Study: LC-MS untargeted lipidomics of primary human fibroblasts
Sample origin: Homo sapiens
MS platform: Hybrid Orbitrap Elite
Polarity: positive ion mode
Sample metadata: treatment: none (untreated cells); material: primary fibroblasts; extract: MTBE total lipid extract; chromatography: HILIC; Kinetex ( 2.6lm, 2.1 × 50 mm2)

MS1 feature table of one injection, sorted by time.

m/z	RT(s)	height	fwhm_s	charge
852.802	122	6.3e3	8	-
431.356	122	6.0e3	9	-
223.217	122	5.8e3	6	-
360.238	122	5.6e3	12	-
768.708	122	5.6e3	6	-
837.775	122	5.4e3	4	-
429.340	122	5.3e3	11	-
269.211	122	4.7e3	5	-
488.322	122	4.2e3	8	-
397.295	123	6.6e3	14	-
310.238	123	6.2e3	19	-
878.818	123	6.2e3	23	-
284.295	123	6.0e3	19	-
244.191	123	5.7e3	8	-
252.997	123	5.5e3	14	-
672.523	123	4.9e3	6	-
215.128	123	4.3e3	8	-
251.000	124	1.2e4	12	-
590.426	124	1.1e4	7	-
538.539	124	6.5e3	3	-
490.337	124	6.2e3	11	-
431.384	124	4.8e3	9	-
444.405	125	1.5e4	49	-
512.394	125	1.2e4	58	-
707.543	125	9.2e3	10	1
331.209	125	8.1e3	16	-
496.420	125	6.7e3	9	-
360.113	125	6.1e3	26	-
425.364	125	6.0e3	25	-
820.739	125	5.8e3	7	-
600.411	125	5.5e3	20	-
760.219	125	4.9e3	9	-
502.338	125	4.7e3	13	-
241.180	125	4.7e3	7	-
278.248	125	4.6e3	7	-
267.195	125	4.3e3	4	-
672.469	125	4.1e3	9	-
401.374	125	3.9e3	10	-
205.086	125	9.7e3	18	-
284.961	125	9.6e3	76	-
512.358	125	8.7e3	13	-
364.342	125	7.1e3	48	-
227.175	125	6.8e3	8	-
309.242	125	6.4e3	10	-
314.269	125	6.1e3	7	-
283.175	125	5.5e3	7	-
459.351	125	5.4e3	7	-
1146.334	125	5.0e3	12	-
350.326	125	4.6e3	5	-
331.169	125	4.1e3	15	-
482.384	125	3.6e3	7	-
289.274	126	7.7e3	34	-
628.442	126	6.7e3	33	-
312.238	126	5.8e3	17	-
614.462	126	5.3e3	10	-
212.149	127	1.7e4	7	-
710.519	127	7.4e3	10	-
526.838	127	5.3e3	3	-
415.361	127	4.5e3	15	-
373.314	127	4.0e3	9	-
616.442	127	3.7e3	4	-
554.441	128	9.9e3	22	-
834.755	128	8.2e3	24	-
694.029	128	8.1e3	17	2
460.327	128	7.0e3	16	-
327.253	128	6.6e3	10	-
535.838	128	6.0e3	8	-
610.468	128	6.0e3	9	-
283.283	128	5.8e3	25	-
1000.824	129	9.6e3	4	-
408.245	129	8.6e3	16	-
547.399	129	8.1e3	18	-
277.201	129	7.6e3	26	-
457.372	129	6.5e3	17	-
237.170	129	6.2e3	7	-
513.398	129	5.5e3	8	-
838.786	129	5.4e3	5	-
322.259	129	5.2e3	12	-
598.395	129	4.9e3	7	-
381.264	129	4.9e3	7	-
401.345	129	4.8e3	12	-
285.096	129	4.6e3	6	-
664.457	130	1.1e4	40	-
206.243	130	1.1e4	4	-
352.306	130	7.4e3	10	-
672.016	130	6.8e3	11	-
360.170	130	6.6e3	26	-
363.253	130	5.7e3	8	-
383.279	130	5.2e3	15	-
610.184	130	1.9e4	92	1
444.332	130	1.6e4	63	-
796.739	130	6.3e3	12	-
546.400	130	6.0e3	15	-
414.113	130	5.5e3	7	-
325.143	130	5.5e3	6	-
316.285	130	5.1e3	13	-
708.045	131	9.3e3	12	-
542.368	131	8.2e3	40	-
738.550	131	8.1e3	30	-
530.405	131	7.3e3	49	-
249.206	131	7.0e3	21	-
732.547	131	4.8e3	11	-
592.457	131	4.4e3	6	-
425.362	131	4.0e3	4	-
405.263	132	1.0e4	32	-
598.467	132	7.4e3	34	-
341.268	132	5.1e3	10	-
281.267	132	3.4e3	7	-
287.083	133	9.1e3	7	-
582.436	133	8.9e3	30	-
295.227	133	7.7e3	36	-
822.755	133	7.6e3	32	-
862.786	133	5.9e3	9	-
363.172	133	5.4e3	12	-
654.458	133	4.8e3	14	-
432.295	133	4.4e3	17	-
458.347	134	1.9e4	49	-
542.405	134	1.6e4	56	-
413.362	134	7.2e3	16	-
372.274	134	6.1e3	16	-
620.488	134	5.7e3	12	-
490.337	134	3.9e3	5	-
542.426	134	1.3e4	6	-
310.310	134	6.3e3	10	-
388.254	134	5.8e3	26	-
388.269	134	5.4e3	10	-
566.570	134	5.1e3	12	-
698.484	134	4.7e3	6	-
554.405	135	9.7e3	45	-
472.399	135	8.9e3	18	-
389.269	135	7.6e3	26	-
268.139	135	6.9e3	66	-
824.770	135	6.8e3	36	-
368.243	135	6.7e3	8	-
507.423	135	6.4e3	21	-
808.740	135	5.8e3	12	-
400.306	136	1.2e4	79	-
520.436	136	8.7e3	82	-
328.285	136	6.3e3	20	-
442.316	136	6.1e3	36	-
864.802	136	5.9e3	22	-
481.397	136	5.9e3	5	-
612.410	136	4.3e3	14	-
372.311	137	1.6e4	53	-
342.264	137	1.3e4	12	-
832.241	137	1.1e4	8	-
558.436	137	8.3e3	12	-
226.180	137	6.2e3	7	-
314.269	137	5.9e3	7	-
334.259	137	5.4e3	10	-
444.295	137	5.3e3	11	-
287.077	137	5.0e3	8	-
337.212	137	4.8e3	5	-
584.415	138	1.0e4	40	-
354.311	138	1.0e4	6	-
372.066	138	8.3e3	16	-
682.488	138	8.1e3	14	-
516.389	138	8.0e3	26	-
538.538	138	6.4e3	14	-
538.162	138	5.8e3	26	-
223.169	138	5.8e3	12	-
658.510	138	5.7e3	7	-
810.755	138	4.5e3	9	-
514.373	139	1.5e4	35	-
463.316	139	1.3e4	8	-
729.556	139	1.2e4	7	2
312.238	139	6.9e3	6	-
474.306	139	4.9e3	7	-
253.180	139	4.9e3	7	-
281.211	139	4.7e3	8	-
448.290	139	4.6e3	7	-
613.554	139	4.2e3	10	-
614.426	139	8.2e3	57	-
389.345	139	7.6e3	17	-
626.426	139	6.4e3	8	-
566.569	139	4.8e3	5	-
1146.332	139	4.1e3	6	-
458.420	140	1.1e4	25	-
568.421	140	9.7e3	40	-
582.593	140	7.1e3	18	-
568.457	140	6.7e3	7	-
306.300	140	6.5e3	67	-
357.264	140	6.1e3	46	-
299.258	140	5.6e3	5	-
385.295	140	5.4e3	8	-
582.472	140	5.3e3	8	-
634.453	141	8.5e3	12	-
833.241	141	6.7e3	53	-
535.838	141	6.1e3	5	-
527.413	141	5.4e3	7	-
397.295	141	5.4e3	11	-
340.212	141	5.3e3	8	-
516.352	141	4.5e3	6	-
512.821	141	4.3e3	7	-
487.382	142	8.0e3	12	-
360.274	142	7.6e3	16	-
209.201	142	7.4e3	30	-
611.628	142	6.8e3	8	-
596.452	142	6.5e3	42	-
760.219	142	6.1e3	7	-
459.351	142	5.9e3	33	-
332.139	142	5.2e3	8	-
500.394	143	1.7e4	39	-
286.958	143	9.9e3	31	-
476.321	143	7.6e3	42	-
244.191	143	6.8e3	12	-
352.306	143	6.8e3	40	-
642.458	143	6.5e3	26	-
456.405	143	6.4e3	11	-
851.789	143	5.8e3	7	-
572.452	143	5.4e3	20	-
823.758	143	5.2e3	10	-
204.123	143	4.2e3	10	-
715.540	144	1.0e4	12	-
402.285	144	8.7e3	21	-
313.237	144	8.4e3	54	-
417.377	144	7.4e3	7	-
369.125	144	7.2e3	11	-
316.285	144	5.5e3	15	-
227.175	144	5.3e3	7	-
309.242	144	4.9e3	7	-
613.449	144	4.2e3	8	-
430.389	144	1.6e4	10	-
498.378	144	1.4e4	11	-
244.206	144	1.3e4	11	-
331.209	144	8.6e3	3	-
446.384	144	8.2e3	10	-
431.356	144	7.3e3	13	-
600.447	144	6.8e3	12	-
408.368	144	6.6e3	21	-
649.501	144	5.5e3	8	-
529.392	144	4.9e3	16	-
414.321	145	1.3e4	67	-
271.227	145	8.8e3	20	-
501.398	145	6.6e3	43	-
820.739	145	6.5e3	16	-
363.253	145	6.0e3	7	-
360.362	145	5.0e3	19	-
261.149	145	4.6e3	7	-
484.399	146	1.6e4	54	-
384.347	146	1.2e4	28	-
671.514	146	8.4e3	11	-
850.786	146	8.0e3	67	-
682.488	146	8.0e3	16	-
368.264	146	7.0e3	6	-
460.363	146	6.9e3	22	-
233.071	146	6.4e3	5	-
213.160	146	6.3e3	4	-
810.755	146	5.8e3	12	-
874.786	146	5.1e3	9	-
276.269	146	4.8e3	9	-
316.248	146	4.7e3	17	-
427.378	147	9.4e3	12	-
530.368	147	8.4e3	43	-
486.415	147	7.9e3	27	-
473.366	147	7.8e3	51	-
584.473	147	6.5e3	12	-
433.331	147	5.8e3	7	-
470.420	147	5.5e3	9	-
557.445	147	5.3e3	8	-
590.425	147	5.2e3	8	-
383.279	147	5.1e3	12	-
620.488	147	5.0e3	17	-
488.321	147	4.9e3	9	-
569.424	147	4.8e3	5	-
640.442	147	4.3e3	6	-
420.319	148	1.6e4	31	-
328.011	148	1.1e4	75	-
401.345	148	8.6e3	12	-
716.042	148	8.3e3	12	-
516.353	148	7.9e3	5	-
339.345	148	7.3e3	12	-
225.196	148	7.2e3	49	-
656.474	148	6.1e3	10	-
431.392	148	6.0e3	8	-
346.259	148	5.9e3	18	-
390.285	148	5.5e3	8	-
344.035	148	5.1e3	6	-
396.314	148	1.3e4	55	-
614.463	148	8.6e3	17	-
544.420	148	7.5e3	36	-
457.436	148	7.3e3	30	-
316.212	148	5.4e3	6	-
346.032	148	5.2e3	12	-
566.570	148	4.4e3	8	-
865.805	148	4.4e3	12	-
517.426	149	1.7e4	5	2
306.243	149	9.7e3	6	-
584.452	149	9.2e3	43	-
228.232	149	6.2e3	8	-
612.181	149	6.0e3	26	-
450.321	149	5.7e3	21	-
269.211	149	5.3e3	6	-
616.442	149	4.5e3	8	-
325.144	149	4.2e3	7	-
1016.819	150	1.8e4	7	1
710.519	150	6.1e3	7	-
369.125	150	5.9e3	3	-
445.335	150	5.3e3	8	-
596.416	150	4.2e3	6	-
470.384	151	1.7e4	44	-
477.369	151	6.9e3	7	-
412.342	151	5.6e3	10	-
314.269	151	5.5e3	9	-
672.468	151	4.0e3	5	-
665.627	152	1.2e4	25	-
219.174	152	8.8e3	13	-
528.353	152	8.5e3	6	-
495.815	152	7.3e3	10	-
298.274	152	7.2e3	16	-
572.379	152	6.9e3	10	-
469.393	152	6.0e3	9	-
512.822	152	5.9e3	12	-
668.474	152	5.8e3	4	-
541.429	152	5.8e3	11	-
808.740	152	5.8e3	8	-
686.200	152	5.7e3	25	-
277.143	152	4.8e3	10	-
521.772	152	4.8e3	13	-
890.817	152	4.5e3	8	-
560.379	152	4.4e3	8	-
446.347	152	4.1e3	11	-
416.373	153	2.0e4	75	-
393.291	153	8.7e3	35	-
512.431	153	7.7e3	30	-
540.389	153	7.3e3	14	-
402.094	153	7.2e3	27	-
862.786	153	6.9e3	14	-
386.290	153	6.8e3	16	-
529.392	153	6.3e3	7	-
226.180	153	6.2e3	7	-
374.063	153	6.2e3	16	-
902.818	153	5.0e3	7	-
630.421	153	4.9e3	14	-
296.207	153	4.7e3	6	-
311.129	153	1.2e4	12	-
331.209	153	1.1e4	7	-
493.408	153	9.9e3	94	-
458.420	153	8.0e3	20	-
610.468	153	6.2e3	7	-
794.724	153	6.0e3	16	-
582.593	153	5.9e3	7	-
444.295	153	4.3e3	7	-
386.326	154	1.8e4	23	-
526.410	154	1.3e4	16	-
586.452	154	1.0e4	7	-
416.301	154	9.8e3	26	-
314.233	154	9.0e3	32	-
313.127	154	7.3e3	13	-
866.817	154	6.8e3	9	-
462.306	154	5.4e3	10	-
287.077	154	4.6e3	15	-
488.321	154	4.6e3	5	-
610.432	154	4.4e3	9	-
465.376	155	1.8e4	42	-
556.420	155	1.5e4	37	-
430.316	155	1.2e4	35	-
610.624	155	9.7e3	44	-
470.811	155	9.2e3	8	-
805.565	155	7.3e3	37	-
344.280	155	7.1e3	27	-
500.467	155	6.3e3	8	-
373.220	155	5.8e3	8	-
723.531	155	5.8e3	9	-
474.379	155	5.7e3	12	-
429.340	155	5.5e3	35	-
613.554	155	4.2e3	6	-
501.361	155	4.0e3	7	-
582.436	156	1.0e4	7	-
360.170	156	9.4e3	15	-
437.345	156	7.8e3	30	-
662.608	156	7.6e3	29	-
368.243	156	7.1e3	20	-
732.547	156	6.1e3	17	-
668.619	156	5.9e3	16	-
612.410	156	5.2e3	10	-
228.232	156	5.0e3	7	-
750.559	157	1.7e4	38	-
498.415	157	1.4e4	32	-
484.363	157	1.3e4	40	-
277.201	157	7.7e3	26	-
233.071	157	7.4e3	14	-
507.423	157	7.3e3	13	-
640.442	157	7.2e3	7	-
598.468	157	7.1e3	10	-
514.337	157	3.5e3	7	-
422.290	157	1.2e4	18	-
759.222	157	8.3e3	6	-
611.184	157	7.9e3	26	-
515.413	157	7.0e3	31	-
538.539	157	6.3e3	35	-
205.086	157	5.8e3	17	-
372.274	157	5.4e3	32	-
276.269	157	5.4e3	7	-
638.656	157	5.2e3	23	-
470.347	158	1.2e4	40	-
836.771	158	8.7e3	12	-
572.415	158	8.1e3	73	-
463.316	158	6.9e3	17	-
834.239	158	6.5e3	10	-
